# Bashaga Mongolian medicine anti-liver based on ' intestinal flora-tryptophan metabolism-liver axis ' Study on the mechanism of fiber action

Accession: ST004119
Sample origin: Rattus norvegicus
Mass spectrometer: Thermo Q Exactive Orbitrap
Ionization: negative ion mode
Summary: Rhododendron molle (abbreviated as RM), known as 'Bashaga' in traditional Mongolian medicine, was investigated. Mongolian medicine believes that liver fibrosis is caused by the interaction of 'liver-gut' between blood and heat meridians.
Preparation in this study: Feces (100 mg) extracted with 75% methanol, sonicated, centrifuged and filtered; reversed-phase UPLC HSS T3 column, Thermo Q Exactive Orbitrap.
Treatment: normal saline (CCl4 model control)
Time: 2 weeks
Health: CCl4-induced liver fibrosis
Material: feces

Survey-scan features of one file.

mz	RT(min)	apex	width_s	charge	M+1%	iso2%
140.9794	10.20	1.6e4	38	-	-	-
274.8854	10.24	7.2e4	9	-	-	-
117.0181	10.24	5.0e4	9	-	-	-
426.8011	10.24	2.5e4	27	-	-	-
341.8237	10.24	2.2e4	19	-	-	-
227.9061	10.24	2.2e4	23	-	-	-
764.9009	10.24	2.0e4	17	-	-	-
728.4866	10.24	1.8e4	13	-	-	-
154.0360	10.24	1.8e4	93	-	-	-
159.9855	10.24	1.7e4	11	-	-	-
119.0238	10.24	1.7e4	15	-	-	-
519.3681	10.24	1.6e4	30	-	-	-
131.0702	10.24	1.5e4	17	-	-	-
426.3015	10.27	4.1e5	6	-	-	-
432.1611	10.27	3.0e5	13	-	-	-
422.1324	10.27	2.5e5	6	-	-	-
106.0398	10.27	1.5e5	11	-	-	-
209.9184	10.27	1.0e5	95	-	-	-
115.9152	10.27	9.3e4	34	-	-	-
257.8463	10.27	8.2e4	59	-	-	-
424.1280	10.27	7.9e4	6	-	-	-
435.9058	10.27	5.3e4	9	-	-	-
146.9226	10.27	4.4e4	17	-	-	-
123.9009	10.27	4.2e4	19	-	-	-
134.0349	10.27	2.2e4	38	-	-	-
304.9371	10.27	2.0e4	34	-	-	-
150.9968	10.27	1.7e4	19	-	-	-
222.0016	10.27	1.6e4	34	-	-	-
225.0554	10.27	1.6e4	23	-	-	-
125.9277	10.31	8.1e4	13	-	-	-
295.9225	10.31	7.3e4	63	-	-	-
489.2313	10.31	7.0e4	9	-	-	-
130.0399	10.31	5.2e4	15	-	-	-
145.9301	10.31	3.5e4	40	-	-	-
265.0565	10.31	3.5e4	43	-	-	-
307.2644	10.31	2.0e4	9	-	-	-
173.9648	10.31	1.8e4	19	-	-	-
393.3205	10.35	1.0e5	8	-	-	-
116.9308	10.35	8.4e4	53	-	-	-
323.8133	10.35	7.4e4	31	-	-	-
238.8354	10.35	4.2e4	21	-	-	-
225.1492	10.35	4.0e4	17	-	-	-
257.8565	10.35	3.9e4	28	-	-	-
142.0399	10.35	3.1e4	49	-	-	-
142.9951	10.35	3.1e4	21	-	-	-
118.9256	10.38	3.2e5	6	-	-	-
342.8726	10.38	6.1e4	19	-	-	-
367.9062	10.38	3.9e4	44	-	-	-
445.3326	10.38	3.4e4	15	-	-	-
590.4504	10.38	3.2e4	34	-	-	-
115.8871	10.38	2.7e4	21	-	-	-
517.2627	10.42	2.4e5	9	-	-	-
566.3550	10.42	1.2e5	6	-	-	-
185.9680	10.42	6.8e4	53	-	-	-
216.9441	10.42	5.3e4	15	-	-	-
491.2838	10.42	3.9e4	15	-	-	-
129.0546	10.42	2.5e4	45	-	-	-
430.1762	10.45	4.0e5	6	-	-	-
658.3905	10.45	3.7e5	6	1	46	-
442.0711	10.45	3.5e5	6	-	-	-
195.9969	10.45	3.4e5	28	-	-	-
316.9478	10.45	3.0e5	11	-	-	-
781.3054	10.45	2.9e5	6	1	65	-
118.8985	10.45	2.7e5	9	-	-	-
301.0331	10.45	2.7e5	11	-	-	-
642.3953	10.45	2.6e5	6	1	44	-
414.1269	10.45	2.5e5	6	-	-	-
150.8885	10.45	2.3e5	13	-	-	-
180.9722	10.45	2.3e5	11	-	-	-
285.9670	10.45	2.3e5	11	-	-	-
353.9543	10.45	2.3e5	11	-	-	-
447.1457	10.45	2.2e5	6	-	-	-
424.1560	10.45	1.9e5	6	-	-	-
384.9352	10.45	1.9e5	9	-	-	-
138.8889	10.45	1.8e5	11	-	-	-
452.9232	10.45	1.7e5	9	-	-	-
279.2328	10.45	1.6e5	6	-	-	-
378.1507	10.45	1.5e5	6	-	-	-
328.0520	10.45	1.5e5	11	-	-	-
115.9154	10.45	1.5e5	25	-	-	-
356.0469	10.45	1.4e5	11	-	-	-
237.0613	10.45	1.4e5	19	-	-	-
120.8954	10.45	1.3e5	11	-	-	-
209.0661	10.45	1.0e5	24	-	-	-
178.8425	10.45	1.0e5	32	-	-	-
328.9037	10.45	9.8e4	60	-	-	-
152.8856	10.45	9.1e4	13	-	-	-
396.8911	10.45	8.7e4	21	-	-	-
346.9969	10.45	8.4e4	28	-	-	-
197.8072	10.45	8.1e4	19	-	-	-
394.8906	10.45	7.3e4	9	-	-	-
520.9103	10.45	7.0e4	13	-	-	-
264.9446	10.45	7.0e4	9	-	-	-
466.1667	10.45	6.7e4	6	-	-	-
427.1640	10.45	6.3e4	6	-	-	-
489.9295	10.45	5.3e4	17	-	-	-
306.9192	10.45	5.2e4	21	-	-	-
330.8993	10.45	3.4e4	13	-	-	-
153.0042	10.45	2.3e4	19	-	-	-
314.9323	10.45	2.2e4	13	-	-	-
280.9828	10.45	2.2e4	47	-	-	-
119.8987	10.45	2.1e4	17	-	-	-
335.9152	10.45	1.9e4	28	-	-	-
127.0139	10.45	1.7e4	32	-	-	-
149.9934	10.49	3.5e5	49	-	-	-
181.0709	10.49	2.6e5	26	-	-	-
329.0282	10.49	2.3e5	9	-	-	-
115.9151	10.49	1.7e5	11	-	-	-
458.2945	10.49	1.4e5	11	-	-	-
265.9506	10.49	1.4e5	57	-	-	-
116.9230	10.49	1.3e5	38	-	-	-
184.9151	10.49	1.2e5	81	-	-	-
176.8425	10.49	1.2e5	13	-	-	-
146.9205	10.49	1.2e5	30	-	-	-
589.4473	10.49	1.1e5	53	-	-	-
263.9850	10.49	9.8e4	15	-	-	-
401.9253	10.49	8.9e4	47	-	-	-
331.9726	10.49	8.3e4	9	-	-	-
331.0252	10.49	8.3e4	11	-	-	-
303.0300	10.49	8.3e4	13	-	-	-
180.8393	10.49	8.0e4	19	-	-	-
469.9130	10.49	7.1e4	11	-	-	-
543.3316	10.49	7.0e4	13	-	-	-
149.0094	10.49	6.7e4	11	-	-	-
359.8629	10.49	6.6e4	74	-	-	-
238.9315	10.49	6.4e4	17	-	-	-
260.9164	10.49	6.4e4	11	-	-	-
321.0435	10.49	6.3e4	32	-	-	-
160.9345	10.49	6.0e4	32	-	-	-
609.4722	10.49	5.5e4	6	-	-	-
115.9524	10.49	5.2e4	30	-	-	-
421.9416	10.49	5.0e4	11	-	-	-
116.9607	10.49	4.7e4	32	-	-	-
171.0656	10.49	2.0e4	28	-	-	-
459.8842	10.49	1.9e4	28	-	-	-
575.2678	10.52	2.0e5	9	-	-	-
547.0710	10.52	1.4e5	15	-	-	-
473.3636	10.52	7.0e4	13	-	-	-
102.9555	10.52	4.7e4	43	-	-	-
251.0923	10.52	3.7e4	26	-	-	-
299.2590	10.56	1.3e5	6	-	-	-
199.9110	10.56	4.9e4	47	-	-	-
463.2889	10.59	9.0e4	64	-	-	-
198.9333	10.59	4.3e4	43	-	-	-
117.9312	10.59	4.3e4	30	-	-	-
204.9314	10.59	3.7e4	11	-	-	-
116.9340	10.59	3.3e4	26	-	-	-
138.0185	10.59	3.2e4	32	-	-	-
471.3482	10.59	3.2e4	23	-	-	-
423.2515	10.59	3.0e4	32	-	-	-
537.9002	10.59	2.9e4	34	-	-	-
119.0238	10.59	1.6e4	21	-	-	-
141.9227	10.63	2.0e5	30	-	-	-
267.9279	10.63	1.5e5	74	-	-	-
461.3636	10.63	6.6e4	11	-	-	-
306.8232	10.63	5.4e4	11	-	-	-
619.4569	10.63	5.1e4	21	-	-	-
338.7607	10.63	4.6e4	32	-	-	-
195.1384	10.63	3.8e4	13	-	-	-
207.1020	10.63	3.3e4	62	-	-	-
177.0912	10.63	1.5e4	21	-	-	-
370.9444	10.66	1.2e5	58	-	-	-
566.3546	10.66	1.1e5	6	-	-	-
323.9092	10.66	5.6e4	25	-	-	-
438.9315	10.66	4.7e4	9	-	-	-
348.9625	10.66	4.4e4	13	-	-	-
291.8757	10.66	4.3e4	15	-	-	-
211.9139	10.66	4.1e4	11	-	-	-
280.9752	10.66	4.1e4	36	-	-	-
169.0146	10.66	4.0e4	11	-	-	-
183.9335	10.66	3.8e4	21	-	-	-
427.8499	10.66	3.5e4	53	-	-	-
369.2106	10.66	1.9e4	21	-	-	-
549.3642	10.70	3.1e5	8	1	33	-
256.8462	10.70	2.9e5	76	-	-	-
591.4629	10.70	1.8e5	40	1	51	-
350.9281	10.70	1.6e5	60	-	-	-
197.9625	10.70	1.2e5	64	-	-	-
129.0124	10.70	7.1e4	30	-	-	-
236.9494	10.70	5.7e4	8	-	-	-
376.8528	10.70	5.5e4	36	-	-	-
426.8010	10.70	5.3e4	25	-	-	-
218.8523	10.70	4.9e4	70	-	-	-
613.4437	10.70	4.5e4	17	-	-	-
349.8336	10.70	4.2e4	8	-	-	-
525.2886	10.70	4.1e4	23	-	-	-
444.8404	10.70	3.7e4	34	-	-	-
129.0059	10.70	2.3e4	21	-	-	-
316.7785	10.70	2.0e4	13	-	-	-
254.9886	10.70	1.9e4	13	-	-	-
315.8779	10.70	1.9e4	19	-	-	-
561.8516	10.70	1.7e4	15	-	-	-
299.9187	10.70	1.7e4	19	-	-	-
169.0511	10.70	1.3e4	15	-	-	-
106.0398	10.74	5.4e4	25	-	-	-
503.8929	10.74	5.0e4	28	-	-	-
367.1580	10.74	4.6e4	8	-	-	-
129.9352	10.74	4.3e4	13	-	-	-
352.9055	10.74	3.7e4	83	-	-	-
571.8795	10.74	3.4e4	26	-	-	-
